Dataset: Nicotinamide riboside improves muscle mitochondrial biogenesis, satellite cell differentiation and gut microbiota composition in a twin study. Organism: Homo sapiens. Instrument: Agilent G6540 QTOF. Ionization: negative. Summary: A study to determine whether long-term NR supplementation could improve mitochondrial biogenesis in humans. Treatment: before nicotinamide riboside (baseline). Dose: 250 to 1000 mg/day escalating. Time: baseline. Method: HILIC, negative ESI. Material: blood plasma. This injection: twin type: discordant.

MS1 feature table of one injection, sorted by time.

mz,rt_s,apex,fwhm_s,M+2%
462.990,18,1.3e3,3,-
772.997,18,1.0e3,12,-
354.991,18,1.3e3,3,-
310.996,18,1.1e3,13,-
250.993,19,1.5e3,9,-
544.991,19,1.3e3,10,-
414.996,19,1.3e3,5,-
700.998,19,1.2e3,16,-
284.991,19,1.1e3,4,-
739.001,20,1.1e3,18,-
552.993,20,1.1e3,12,-
378.993,21,1.5e3,16,-
404.998,21,1.4e3,19,-
422.997,21,1.3e3,4,-
246.994,21,1.2e3,6,-
821.008,21,1.1e3,5,-
781.006,21,1.0e3,9,-
274.989,21,1.2e3,7,-
497.000,22,1.3e3,5,-
352.993,22,1.3e3,16,-
290.997,22,1.2e3,4,-
312.988,23,1.3e3,4,-
546.991,23,1.1e3,4,-
346.993,24,1.2e3,4,-
734.997,25,1.3e3,7,-
675.002,26,1.4e3,50,-
298.994,27,1.5e3,23,-
937.009,27,1.3e3,18,-
266.990,27,1.2e3,9,-
933.012,27,1.1e3,6,-
977.004,27,1.1e3,22,-
961.004,27,1.0e3,27,-
224.996,27,1.5e3,9,-
113.989,27,1.5e3,4,-
699.001,27,1.5e3,20,-
745.001,27,1.5e3,31,-
767.001,27,1.4e3,23,-
330.996,27,1.4e3,10,-
763.006,27,1.4e3,20,-
913.007,27,1.4e3,9,-
